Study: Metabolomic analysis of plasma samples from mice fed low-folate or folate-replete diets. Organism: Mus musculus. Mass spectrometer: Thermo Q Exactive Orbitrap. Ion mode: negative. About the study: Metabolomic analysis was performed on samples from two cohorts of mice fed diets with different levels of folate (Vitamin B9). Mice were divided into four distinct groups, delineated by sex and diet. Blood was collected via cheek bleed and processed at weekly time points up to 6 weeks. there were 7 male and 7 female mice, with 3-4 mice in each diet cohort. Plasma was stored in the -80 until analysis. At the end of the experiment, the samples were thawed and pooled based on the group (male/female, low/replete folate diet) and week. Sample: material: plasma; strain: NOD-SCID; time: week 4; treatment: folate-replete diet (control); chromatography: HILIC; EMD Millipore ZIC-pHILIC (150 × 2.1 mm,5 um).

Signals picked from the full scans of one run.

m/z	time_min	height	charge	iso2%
137.025	2.49	3.4e5	-	-
149.001	2.49	2.3e5	-	-
151.040	2.49	1.9e5	-	-
188.003	2.49	8.1e4	-	-
136.017	2.49	6.4e4	-	-
788.550	2.51	3.6e4	-	-
386.183	2.51	3.5e4	-	-
74.991	2.53	8.8e4	-	-
92.022	2.53	5.4e4	-	-
261.150	2.53	4.2e4	-	-
171.013	2.55	1.7e5	-	-
227.998	2.55	1.2e5	-	-
147.045	2.55	5.4e4	-	-
205.109	2.55	4.3e4	-	-
165.056	2.57	2.8e5	-	-
93.001	2.57	4.5e4	-	-
167.002	2.59	9.2e4	-	-
169.834	2.59	5.8e4	-	-
180.034	2.59	4.9e4	-	-
128.085	2.59	3.8e4	-	-
111.045	2.59	3.4e4	-	-
212.003	2.61	5.4e4	-	-
187.007	2.61	4.8e4	-	-
132.075	2.61	4.4e4	-	-
242.177	2.63	4.0e5	1	-
498.290	2.63	6.9e4	-	-
125.061	2.63	4.9e4	-	-
291.125	2.63	4.4e4	-	-
307.065	2.63	4.4e4	-	-
239.112	2.63	3.6e4	-	-
144.111	2.63	3.3e4	-	-
74.025	2.67	1.1e5	-	-
187.062	2.67	1.0e5	-	-
202.018	2.67	9.6e4	-	-
252.010	2.67	5.8e4	-	-
107.050	2.67	3.6e4	-	-
194.906	2.69	1.4e5	-	-
157.034	2.69	5.6e4	-	-
203.076	2.71	1.2e5	-	-
149.025	2.71	4.2e4	-	-
